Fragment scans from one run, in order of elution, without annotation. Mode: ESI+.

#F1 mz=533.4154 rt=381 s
489.588, 1000
237.198, 851
531.611, 851
493.537, 809
530.590, 745

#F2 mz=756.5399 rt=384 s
753.755, 1000
320.271, 940
584.616, 857
696.785, 819
754.759, 682
472.447, 548
697.786, 488
644.664, 407
302.252, 387
585.617, 321
321.278, 307
274.249, 276
647.693, 275
256.232, 240

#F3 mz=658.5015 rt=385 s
546.582, 1000
601.674, 978
225.164, 869
403.400, 685
549.549, 602
489.505, 589
377.342, 363
434.415, 348
547.588, 303
207.148, 198
656.735, 181
435.419, 158
243.180, 146
345.333, 144

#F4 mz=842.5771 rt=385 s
842.565, 1000
782.857, 891
300.280, 763
783.874, 739
279.202, 642
585.563, 631
346.293, 619
610.634, 603
670.689, 494
784.874, 444
297.212, 436
487.481, 432
840.937, 389
785.883, 381

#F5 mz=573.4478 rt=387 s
261.248, 1000
275.270, 544
570.610, 408
571.632, 193
262.255, 174
289.293, 140
276.270, 105
259.242, 98
303.309, 78
291.303, 75
569.620, 69
145.157, 60
420.986, 59
513.609, 48

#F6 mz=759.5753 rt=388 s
647.866, 1000
757.025, 709
758.054, 699
535.669, 451
648.873, 402
696.969, 268
584.767, 211
536.675, 147
644.833, 144
697.974, 130
472.574, 126
423.475, 119
585.779, 107
320.361, 106

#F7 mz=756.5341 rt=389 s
647.870, 1000
753.954, 883
535.673, 507
754.957, 490
696.965, 483
584.769, 380
472.572, 354
644.829, 323
697.973, 268
645.839, 258
320.363, 204
423.475, 200
648.870, 199
585.776, 148

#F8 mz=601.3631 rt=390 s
319.394, 1000
317.380, 421
537.731, 377
538.746, 212
305.361, 205
318.389, 166
599.836, 162
315.361, 156
291.343, 146
433.452, 116
329.395, 106
434.466, 86
445.651, 83

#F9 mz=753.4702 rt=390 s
644.833, 1000
584.775, 935
696.962, 655
472.576, 594
401.490, 421
645.831, 397
360.371, 369
246.311, 365
320.364, 332
697.986, 243
585.656, 238
473.573, 210
532.633, 201
647.870, 201

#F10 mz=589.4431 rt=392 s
587.832, 1000
529.766, 502
305.372, 351
586.838, 260
275.318, 199
531.779, 169
478.653, 117
261.318, 113
530.779, 108

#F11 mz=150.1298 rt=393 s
120.157, 1000
121.164, 129
135.080, 106
133.161, 92
117.140, 89
132.859, 89
119.148, 82

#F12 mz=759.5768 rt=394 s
647.860, 1000
535.664, 517
757.015, 491
648.864, 426
758.035, 421
757.514, 307
423.471, 232
536.669, 203
649.860, 141
405.445, 69
696.962, 53
424.470, 45

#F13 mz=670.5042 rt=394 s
558.732, 1000
446.537, 354
559.739, 234
334.345, 103
601.741, 99
447.541, 82
560.739, 74
602.742, 72
389.480, 44
383.467, 42
668.920, 40

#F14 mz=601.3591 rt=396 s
319.395, 1000
599.820, 243
317.373, 229
301.373, 210
299.349, 122
302.368, 117
320.394, 91
305.363, 84
318.381, 64
598.812, 49
329.410, 48

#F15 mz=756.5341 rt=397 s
647.863, 1000
753.971, 611
754.966, 547
648.861, 466
753.024, 213
320.353, 196
685.920, 169
302.335, 152
584.776, 152
597.863, 139
638.274, 135
689.063, 135
692.711, 132
535.658, 128

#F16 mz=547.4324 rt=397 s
545.773, 1000
235.290, 866
236.285, 788
289.362, 741
507.696, 404
501.653, 356
503.787, 279
544.804, 269

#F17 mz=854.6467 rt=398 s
742.992, 1000
518.597, 922
630.788, 791
597.789, 566
596.789, 527
631.802, 512
744.003, 488
852.140, 473
571.736, 426
519.624, 403
388.382, 395
595.757, 395
851.245, 380
406.403, 357

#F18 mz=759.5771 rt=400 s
647.671, 1000
535.507, 499
648.677, 454
757.825, 379
756.793, 217
757.293, 201
423.343, 193
536.511, 148
649.681, 127
515.555, 112
405.333, 105
150.180, 97
424.346, 82
431.402, 75

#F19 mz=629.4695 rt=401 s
317.283, 1000
318.289, 129
345.323, 69
627.685, 60
319.297, 51
626.725, 49

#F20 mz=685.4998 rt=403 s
401.370, 1000
402.375, 299
403.386, 243
319.300, 214
683.741, 199
212.194, 195
643.620, 182
249.193, 175
429.408, 159
404.385, 113
399.351, 109
359.343, 95
373.328, 93
474.473, 93

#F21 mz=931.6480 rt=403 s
929.983, 1000
927.988, 250
928.981, 195
391.332, 82
416.503, 72
783.649, 67
845.812, 67
351.341, 64
632.461, 62
731.823, 59
759.835, 59
558.532, 51
377.380, 48
689.662, 48

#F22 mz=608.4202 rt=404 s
299.264, 1000
605.669, 487
606.673, 452
311.322, 147
150.182, 124
300.265, 124
151.197, 103
445.746, 103
328.303, 76
541.601, 66

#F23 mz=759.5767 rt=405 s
647.670, 1000
535.507, 415
648.677, 303
757.828, 158
423.345, 148
536.509, 96
756.799, 82
150.181, 80
649.683, 75
517.494, 67
445.401, 59
311.188, 54
417.366, 44
424.350, 43

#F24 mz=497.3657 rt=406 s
159.018, 1000
227.028, 913
495.585, 679
494.749, 395

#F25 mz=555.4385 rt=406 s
243.221, 1000
313.290, 489
244.226, 177
553.596, 138
314.292, 59
515.612, 51
552.563, 47

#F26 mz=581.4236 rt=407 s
313.291, 1000
341.329, 710
579.656, 544
577.637, 535
579.864, 509
578.645, 491
578.830, 395
471.456, 377
553.197, 333
299.270, 298
473.510, 281
564.705, 281
543.533, 272
327.312, 228

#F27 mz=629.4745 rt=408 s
317.284, 1000
318.286, 153
345.328, 62

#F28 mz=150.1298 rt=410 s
135.152, 1000
134.143, 136
136.154, 114

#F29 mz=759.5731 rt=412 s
647.672, 1000
757.820, 786
756.821, 468
150.177, 423
535.507, 408
648.678, 333
212.191, 312
485.459, 265
475.466, 220
474.436, 170
445.411, 152
501.532, 137
317.290, 134
490.653, 128

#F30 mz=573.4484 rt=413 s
233.199, 1000
291.297, 161
234.203, 159
261.239, 76
571.630, 51

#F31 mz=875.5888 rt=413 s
323.227, 1000
815.851, 985
872.934, 898
873.939, 871
700.726, 651
643.637, 450
259.188, 417
755.799, 379
305.212, 377
703.681, 365
816.853, 332
644.645, 319
287.194, 307
277.203, 265

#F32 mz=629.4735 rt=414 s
317.283, 1000
319.299, 568
471.547, 525
318.288, 279
472.549, 274
627.704, 181
343.344, 159
320.306, 133
513.576, 126
344.344, 116
150.178, 110
373.370, 105
315.283, 86
329.324, 71

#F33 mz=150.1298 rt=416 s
135.151, 1000
136.156, 142
134.142, 118

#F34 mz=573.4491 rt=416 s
233.198, 1000
571.634, 267
234.201, 176
263.254, 137
231.179, 121
261.241, 55
243.959, 52
291.307, 47
289.286, 46

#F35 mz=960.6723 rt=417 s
958.030, 1000
959.003, 954
957.029, 362
879.782, 204
150.180, 196
549.499, 196
958.336, 183
919.324, 174
958.561, 174
303.211, 170
418.814, 170
264.271, 162
957.655, 145
517.607, 136

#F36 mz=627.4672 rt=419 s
319.298, 1000
471.545, 311
625.712, 260
317.280, 247
345.323, 152
320.299, 146
343.343, 119
369.363, 115
313.254, 93
624.707, 86
472.552, 77
301.261, 73
150.183, 64
315.271, 57

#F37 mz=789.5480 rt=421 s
279.187, 1000
617.617, 891
729.784, 769
786.856, 762
677.663, 668
730.784, 619
505.453, 547
787.861, 472
618.622, 332
297.203, 278
261.169, 248
207.179, 214
565.495, 211
674.705, 208

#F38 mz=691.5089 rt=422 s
689.752, 1000
579.589, 687
403.388, 586
580.600, 288
577.572, 255
377.373, 236
404.389, 227
578.592, 216
668.027, 199
667.693, 168
467.435, 136
688.763, 115
405.391, 106
465.408, 93

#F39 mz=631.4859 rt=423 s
319.303, 1000
320.304, 168

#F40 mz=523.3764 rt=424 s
399.485, 1000
503.507, 796
520.751, 778
150.181, 741
521.623, 648

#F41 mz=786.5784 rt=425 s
729.789, 1000
279.190, 746
617.625, 644
784.492, 584
784.155, 509
784.844, 447
783.831, 394
677.676, 342
505.461, 341
297.205, 293
730.793, 277
674.709, 268
501.454, 264
562.536, 189

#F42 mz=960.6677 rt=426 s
958.022, 1000
959.031, 584
957.057, 342
363.060, 177
504.428, 171
911.985, 155
901.978, 145
956.022, 142
691.780, 139
823.887, 139
831.679, 139
403.923, 136
649.677, 132
825.934, 119

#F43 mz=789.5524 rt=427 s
279.191, 1000
729.799, 982
505.463, 658
617.630, 629
786.877, 569
730.803, 454
677.674, 365
297.207, 362
678.675, 337
787.882, 323
618.627, 318
674.706, 220
251.183, 215
261.172, 212

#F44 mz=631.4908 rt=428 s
319.306, 1000
320.314, 280
317.287, 120
307.304, 81
629.730, 55
345.358, 50
529.565, 46
318.296, 45

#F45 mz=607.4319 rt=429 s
605.705, 1000
311.315, 247
319.040, 230
299.272, 152
351.363, 140

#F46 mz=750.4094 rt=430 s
709.639, 1000
711.643, 508
710.647, 451
693.600, 364
712.642, 196
695.605, 116
694.611, 101
747.849, 58
467.455, 49
748.810, 49
331.275, 43
637.515, 43
449.315, 40

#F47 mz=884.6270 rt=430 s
824.900, 1000
881.989, 745
712.732, 650
374.297, 566
600.575, 563
601.573, 483
882.992, 477
772.792, 336
825.904, 323
597.619, 289
629.621, 274
310.266, 268
488.411, 252
328.276, 249

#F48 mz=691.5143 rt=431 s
689.759, 1000
668.033, 555
403.396, 497
577.583, 471
667.696, 448
404.401, 266
668.376, 259
578.585, 245
377.370, 238
668.714, 223
688.777, 172
535.512, 169
579.598, 134
435.442, 131

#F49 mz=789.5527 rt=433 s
279.141, 1000
297.155, 464
729.665, 451
617.516, 366
505.368, 252
730.668, 177
233.128, 172
677.554, 169
786.736, 169
787.742, 165
785.757, 145
298.154, 133
251.141, 128
506.370, 115

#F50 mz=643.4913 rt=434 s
317.236, 1000
318.240, 469
301.201, 187
361.299, 113
641.620, 99
319.245, 69
501.493, 64
357.264, 63
347.286, 61
345.279, 60
340.418, 55
228.154, 54
343.274, 53
359.284, 46

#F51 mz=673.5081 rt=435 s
387.323, 1000
671.632, 441
333.232, 332
388.330, 317
359.291, 222
555.538, 178
389.314, 173
361.306, 154
670.571, 128
334.240, 112
335.231, 104
556.533, 104
375.322, 99
415.351, 96

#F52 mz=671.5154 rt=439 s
387.105, 1000
667.881, 818
555.229, 633
667.535, 618
556.226, 354
669.259, 298
668.209, 296
668.541, 277
388.106, 249
667.202, 185
301.063, 174
389.093, 165
359.087, 146
243.044, 135

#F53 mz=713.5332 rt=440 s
401.078, 1000
402.080, 352
403.089, 95
361.093, 63
150.068, 62
711.272, 40

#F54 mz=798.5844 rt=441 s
686.200, 1000
574.115, 879
487.110, 679
485.112, 661
687.205, 513
575.117, 400
462.034, 387
150.065, 383
151.072, 339
513.139, 335
795.285, 309
796.308, 291
383.063, 252
514.117, 252

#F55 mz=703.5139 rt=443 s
591.260, 1000
592.262, 331
479.159, 263
480.160, 94
403.158, 76
593.266, 75
286.086, 66
461.151, 65
350.087, 64
701.378, 63
304.089, 57
322.094, 55
391.165, 45
462.179, 40

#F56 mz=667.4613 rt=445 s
537.284, 1000
665.365, 882
538.287, 745
665.825, 617
413.170, 520
357.130, 422
359.136, 412
353.141, 392
387.159, 382
513.338, 382
136.079, 373
411.207, 373
610.866, 373
665.582, 333

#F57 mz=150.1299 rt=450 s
135.128, 1000
134.120, 223
136.132, 137

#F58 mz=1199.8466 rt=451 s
537.487, 1000
685.552, 382
538.488, 310
686.555, 155
539.486, 91

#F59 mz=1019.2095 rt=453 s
1019.387, 1000
1018.882, 897
1018.404, 18
1017.890, 13

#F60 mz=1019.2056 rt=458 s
1015.586, 1000
355.335, 837

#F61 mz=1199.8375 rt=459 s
537.488, 1000
685.555, 447
538.497, 413
686.558, 194
539.486, 102
540.490, 50

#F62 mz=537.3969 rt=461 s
535.571, 1000
468.869, 957
272.295, 565

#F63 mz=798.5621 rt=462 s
136.160, 1000
795.863, 123
539.563, 89
513.509, 84
137.160, 80
485.452, 75
487.454, 64
685.663, 62
121.134, 61
511.480, 52
380.873, 49
515.520, 45
578.999, 45
730.807, 45

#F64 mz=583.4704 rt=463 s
243.218, 1000
244.228, 288
150.180, 154
581.673, 98
545.558, 91

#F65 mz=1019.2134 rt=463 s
1019.561, 1000
1019.059, 771
1018.070, 118
1018.571, 93

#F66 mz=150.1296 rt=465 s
135.150, 1000
134.141, 148
136.154, 131

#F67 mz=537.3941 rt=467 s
227.217, 1000
535.610, 132

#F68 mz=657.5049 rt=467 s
317.281, 1000
318.285, 190
361.356, 93
345.328, 61
375.378, 44
315.269, 42
541.606, 41

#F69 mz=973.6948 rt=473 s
972.065, 1000
913.980, 637
801.812, 476
351.228, 437
971.049, 392
689.655, 390
861.842, 340
802.832, 332
914.986, 321
305.209, 292
915.989, 271
690.667, 258
629.603, 208
559.476, 187

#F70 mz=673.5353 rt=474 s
361.358, 1000
362.365, 279
359.348, 167
671.751, 143
317.275, 116
360.344, 90
345.360, 63
670.770, 59
343.342, 53
109.126, 51
387.387, 47
261.237, 46
385.371, 46
415.403, 46

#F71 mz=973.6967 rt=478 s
972.085, 1000
914.006, 672
801.836, 465
689.678, 317
971.084, 305
351.233, 280
305.215, 269
333.216, 266
577.509, 249
915.005, 249
862.884, 220
861.894, 214
287.193, 203
802.840, 185

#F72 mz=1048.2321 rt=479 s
691.561, 1000
363.053, 711

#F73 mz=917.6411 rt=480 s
916.010, 1000
857.925, 911
858.928, 844
915.008, 717
745.751, 666
631.645, 578
746.763, 461
914.010, 428
633.594, 422
351.234, 367
859.929, 350
629.612, 322
445.421, 294
259.190, 278

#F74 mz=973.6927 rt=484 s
972.079, 1000
914.001, 577
801.836, 481
351.231, 311
333.218, 264
689.658, 247
915.003, 247
287.192, 199
862.887, 199
690.666, 195
261.236, 184
802.831, 181
559.484, 144
915.981, 127

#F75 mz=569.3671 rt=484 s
227.035, 1000
566.687, 922
159.027, 675
567.695, 415
329.291, 351

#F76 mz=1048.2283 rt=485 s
1043.937, 1000
569.584, 963

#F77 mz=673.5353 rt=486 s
361.361, 1000
317.284, 516
671.763, 262
362.364, 228
360.345, 126
359.347, 125
633.691, 108
387.385, 85
332.335, 84
635.714, 75
318.302, 72
345.327, 72
414.406, 68
374.383, 67

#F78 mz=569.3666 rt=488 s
227.028, 1000
567.693, 809

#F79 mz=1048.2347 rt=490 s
1048.596, 1000
1048.101, 815
1047.635, 39

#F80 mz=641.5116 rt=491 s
301.281, 1000
345.363, 362
302.281, 168
639.710, 156
299.264, 152
150.181, 130
317.286, 93
327.341, 91
305.280, 88
385.403, 82
319.295, 76
359.391, 67
303.281, 63
328.343, 63

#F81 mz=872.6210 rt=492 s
869.955, 1000
212.195, 755
870.955, 546
868.957, 242
191.169, 165
347.306, 161
227.028, 158
815.892, 147
593.500, 139
706.396, 132
561.576, 117
867.991, 117
533.433, 114
733.840, 110

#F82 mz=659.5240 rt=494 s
319.300, 1000
320.304, 169
657.726, 80
301.292, 51
379.388, 42

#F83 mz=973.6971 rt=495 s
972.067, 1000
351.229, 678
913.983, 539
801.825, 484
689.665, 384
305.224, 324
914.988, 309
577.494, 247
333.215, 224
287.191, 209
802.823, 186
970.041, 186
915.984, 171
269.174, 166

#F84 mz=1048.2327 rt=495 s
567.335, 1000

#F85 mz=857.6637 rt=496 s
655.684, 1000
233.160, 880
656.686, 690
150.182, 435
855.939, 407
853.952, 391
597.608, 353
569.524, 326
554.545, 234
854.933, 234
598.622, 223
193.191, 217
319.384, 207
600.633, 207

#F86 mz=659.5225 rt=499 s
319.122, 1000
320.125, 195
345.171, 105
657.373, 101
321.126, 94
249.056, 69
233.029, 61
317.103, 58
656.362, 58

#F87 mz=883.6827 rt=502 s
881.494, 1000
597.302, 943
861.103, 633
599.314, 621
547.243, 333
511.217, 288
598.298, 277
628.242, 249
596.281, 232
557.233, 215
747.396, 209
862.459, 209
601.316, 198
345.145, 192

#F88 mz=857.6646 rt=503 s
655.335, 1000
855.469, 926
854.507, 562
600.299, 512
837.365, 438
150.097, 430
543.209, 397
529.225, 389
853.476, 389
597.289, 372
487.210, 339
545.223, 339
635.339, 331
599.301, 322

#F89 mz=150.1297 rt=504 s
135.077, 1000
134.069, 116
136.081, 92

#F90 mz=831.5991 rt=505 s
719.326, 1000
607.222, 517
150.097, 514
720.335, 473
829.456, 411
496.120, 235
487.193, 207
663.274, 191
721.377, 179
608.237, 169
589.203, 154
775.352, 147
828.450, 125
465.251, 119

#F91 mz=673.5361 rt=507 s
361.162, 1000
317.110, 297
671.395, 178
362.172, 166
671.996, 160
359.146, 139
318.110, 124
471.292, 118
217.077, 85
319.117, 64
360.136, 56
331.155, 50
670.420, 48

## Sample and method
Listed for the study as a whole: unidentified soil organisms, unidentified plant colonizing microorganisms
Acquired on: micrOTOF-Q II
Preparation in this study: Swabs soaked in ethyl acetate used to sample plant surfaces and soil; extracts analysed by LC-MS on a micrOTOF-Q II.
Extract: ethyl acetate
Material: leaf swab
Project: Tomato Plant 3D Swabs with controls
Tags: plants, microbiome, soil
